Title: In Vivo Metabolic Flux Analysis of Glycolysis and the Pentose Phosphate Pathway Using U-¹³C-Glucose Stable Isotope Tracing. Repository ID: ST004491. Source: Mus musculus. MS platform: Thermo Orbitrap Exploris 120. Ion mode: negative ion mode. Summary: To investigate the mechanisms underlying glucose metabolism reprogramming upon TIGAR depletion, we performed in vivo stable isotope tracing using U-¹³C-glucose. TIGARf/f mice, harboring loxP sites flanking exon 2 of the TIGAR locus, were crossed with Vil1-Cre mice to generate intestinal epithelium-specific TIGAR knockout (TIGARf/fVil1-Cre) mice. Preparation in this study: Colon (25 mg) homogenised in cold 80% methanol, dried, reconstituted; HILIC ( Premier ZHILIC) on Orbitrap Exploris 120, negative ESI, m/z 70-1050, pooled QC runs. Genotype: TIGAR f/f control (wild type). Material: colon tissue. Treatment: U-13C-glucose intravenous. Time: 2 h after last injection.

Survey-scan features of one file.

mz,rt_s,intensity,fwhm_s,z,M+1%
117.929,502,1.6e6,18,-,-
168.989,502,8.4e5,3,-,-
118.927,503,4.5e5,2,-,-
99.926,503,3.2e5,3,-,-
134.047,503,2.5e5,2,-,-
89.024,505,4.5e5,3,-,-
168.989,505,9.1e5,4,-,-
118.927,505,4.1e5,2,-,-
159.939,506,2.4e5,9,-,-
99.926,507,3.4e5,2,-,-
118.927,508,4.1e5,2,-,-
168.989,508,9.2e5,6,-,-
89.024,508,4.2e5,3,-,-
118.927,509,3.9e5,3,-,-
136.892,510,9.0e5,8,-,-
211.919,510,3.0e5,146,-,-
114.949,510,2.6e5,15,-,-
141.017,511,4.3e5,7,-,-
168.989,512,9.2e5,2,-,-
99.926,512,3.6e5,5,-,-
118.927,512,4.0e5,2,-,-
135.895,512,3.5e5,15,-,-
114.934,513,7.1e5,5,-,-
191.984,513,3.7e5,9,-,-
89.024,515,4.1e5,4,-,-
134.047,515,2.5e5,9,-,-
159.939,515,3.0e5,2,-,-
199.851,516,5.5e5,41,-,-
98.949,516,3.3e5,20,-,-
99.926,516,3.3e5,3,-,-
271.940,516,4.5e5,149,-,-
217.854,517,2.2e6,11,-,-
333.792,517,3.1e5,161,-,-
229.930,518,5.5e5,151,-,-
118.927,518,4.7e5,5,-,-
141.017,518,3.7e5,13,1,8
168.989,518,1.0e6,8,-,-
112.052,519,7.8e5,3,-,-
89.024,520,3.9e5,2,-,-
99.926,520,3.4e5,4,-,-
136.892,521,9.2e5,9,-,-
118.927,521,4.1e5,2,-,-
295.831,522,8.3e5,152,-,-
135.895,522,3.5e5,15,-,-
99.926,523,3.5e5,5,-,-
168.989,523,1.0e6,4,-,-
118.927,524,4.4e5,6,-,-
89.024,525,3.7e5,3,-,-
98.949,525,3.6e5,17,-,-
117.929,525,1.6e6,23,-,-
114.934,525,7.6e5,9,-,-
191.984,525,3.2e5,6,1,6
134.047,525,2.4e5,40,-,-
288.899,525,2.7e5,124,-,-
232.869,525,2.5e5,126,1,9
168.989,525,1.1e6,2,-,-
276.821,526,3.2e5,127,-,-
292.837,526,3.2e5,130,-,-
136.892,527,8.8e5,3,-,-
99.926,527,3.2e5,2,-,-
159.939,527,2.8e5,17,-,-
201.025,528,3.6e5,10,-,-
168.989,528,1.1e6,2,-,-
118.927,528,4.0e5,4,-,-
112.052,529,7.4e5,1,-,-
118.927,529,4.3e5,1,-,-
234.820,529,8.5e5,8,-,-
191.984,529,2.7e5,5,-,-
233.867,529,5.0e5,146,-,-
112.052,530,7.7e5,2,-,-
154.947,530,2.4e5,13,-,-
99.926,530,3.5e5,2,-,-
234.820,530,9.0e5,2,-,-
114.934,530,7.3e5,1,-,-
136.892,531,8.9e5,2,-,-
112.052,532,7.9e5,2,-,-
296.829,533,2.3e5,145,-,-
136.892,533,8.7e5,2,-,-
141.017,533,3.2e5,2,-,-
117.929,534,1.6e6,5,-,-
199.851,534,7.8e5,16,-,-
234.820,534,1.0e6,4,-,-
332.795,534,2.7e5,100,-,-
112.052,535,8.2e5,9,-,-
154.947,535,2.7e5,6,-,-
191.984,535,2.6e5,6,-,-
136.892,535,9.1e5,4,-,-
118.927,535,4.6e5,1,-,-
168.989,536,1.2e6,8,-,-
89.024,536,3.2e5,23,-,-
99.926,536,3.4e5,8,-,-
235.974,537,1.9e6,10,-,-
114.934,538,8.1e5,10,-,-
159.939,538,3.0e5,12,-,-
117.929,538,1.7e6,4,-,-
118.927,538,4.8e5,4,-,-
141.017,538,3.2e5,6,-,-
168.989,539,1.2e6,1,-,-
136.892,539,9.1e5,4,-,-
199.851,539,7.8e5,11,-,-
117.929,540,1.7e6,2,-,-
168.989,540,1.2e6,5,-,-
99.926,541,3.5e5,4,-,-
141.017,541,2.5e5,1,-,-
136.892,542,8.3e5,2,-,-
117.929,542,1.7e6,2,1,9
234.820,542,1.2e6,9,-,-
191.984,542,2.5e5,30,-,-
168.989,542,1.2e6,3,-,-
112.052,542,7.4e5,3,-,-
118.927,543,4.9e5,2,-,-
299.776,543,2.7e5,43,-,-
161.914,543,3.3e5,21,-,-
117.929,544,1.6e6,1,-,-
384.971,544,1.0e6,80,-,-
141.017,544,2.9e5,2,-,-
168.989,544,1.3e6,2,-,-
209.823,544,2.7e5,33,-,-
98.949,545,2.8e5,14,-,-
316.779,545,2.2e6,46,-,-
117.929,545,1.7e6,5,-,-
235.820,545,3.3e5,43,-,-
159.939,545,2.8e5,2,-,-
157.123,545,2.8e5,9,-,-
136.892,546,9.0e5,8,-,-
118.927,546,4.6e5,2,-,-
99.926,546,3.3e5,3,-,-
235.974,547,1.7e6,4,-,-
338.761,548,3.5e5,44,-,-
135.895,548,3.5e5,29,-,-
99.926,548,4.1e5,3,-,-
157.123,549,2.6e5,6,-,-
234.820,549,1.3e6,10,-,-
168.989,549,1.3e6,5,-,-
416.704,549,3.8e5,37,-,-
117.929,550,1.7e6,2,-,-
314.785,550,4.0e5,43,-,-
317.779,550,8.2e5,45,-,-
199.851,550,7.8e5,4,-,-
118.927,551,4.6e5,5,-,-
117.929,551,1.9e6,3,-,-
112.052,551,8.0e5,16,-,-
399.701,551,3.2e5,37,-,-
316.890,551,2.5e5,89,-,-
118.927,552,4.5e5,4,-,-
235.974,552,1.8e6,20,-,-
168.989,552,1.3e6,3,-,-
236.817,552,4.6e5,42,-,-
199.851,553,7.1e5,2,-,-
99.926,553,3.4e5,4,-,-
309.748,553,2.4e5,49,-,-
154.947,553,3.0e5,16,-,-
114.949,554,2.9e5,41,-,-
157.123,554,2.7e5,2,-,-
234.820,555,1.3e6,10,-,-
136.892,555,8.7e5,4,-,-
199.851,555,7.1e5,2,-,-
168.989,555,1.3e6,3,-,-
99.926,555,3.7e5,4,-,-
214.859,555,1.3e6,21,-,-
141.017,556,3.0e5,17,-,-
157.123,556,2.9e5,10,-,-
117.929,556,1.7e6,4,-,-
159.939,557,3.3e5,12,1,8
168.989,557,1.3e6,3,-,-
118.927,557,5.1e5,3,-,-
114.934,558,8.0e5,10,-,-
99.926,558,3.4e5,1,-,-
136.892,558,9.1e5,5,-,-
160.936,558,4.2e5,37,-,-
159.939,558,3.3e5,5,-,-
236.971,559,7.1e5,26,-,-
118.927,559,4.4e5,1,-,-
161.914,559,3.8e5,10,-,-
172.958,560,2.4e5,29,-,-
199.851,560,7.0e5,5,-,-
337.311,560,2.9e5,45,-,-
118.927,560,4.4e5,2,-,-
99.926,561,3.6e5,5,-,-
238.913,562,3.5e5,47,-,-
168.989,562,1.3e6,3,-,-
441.203,562,4.7e5,58,-,-
118.927,563,4.3e5,2,-,-
283.264,563,7.3e5,83,-,-
114.949,563,2.4e5,1,-,-
168.989,563,1.2e6,2,-,-
136.892,564,8.9e5,7,-,-
118.927,564,4.3e5,3,-,-
157.123,565,2.8e5,2,-,-
168.989,566,1.4e6,2,-,-
199.851,566,7.1e5,8,-,-
234.820,566,1.3e6,4,-,-
114.934,566,8.0e5,7,-,-
117.929,567,1.8e6,12,-,-
118.927,567,4.5e5,1,-,-
112.052,567,7.3e5,10,-,-
281.249,567,8.7e5,63,1,22
223.028,567,3.0e5,43,-,-
161.914,567,3.5e5,9,-,-
168.989,568,1.3e6,3,-,-
99.926,568,3.6e5,7,-,-
234.820,568,1.3e6,1,-,-
256.236,568,4.2e5,50,-,-
159.939,568,3.3e5,8,1,10
89.024,568,3.2e5,15,-,-
135.895,568,3.0e5,2,-,-
141.017,569,2.8e5,4,-,-
73.029,569,2.5e5,44,-,-
160.936,570,4.2e5,1,-,-
396.218,570,2.5e5,55,-,-
255.233,570,2.2e6,76,-,-
234.820,570,1.3e6,1,-,-
118.927,570,4.4e5,1,-,-
238.836,570,3.1e5,72,-,-
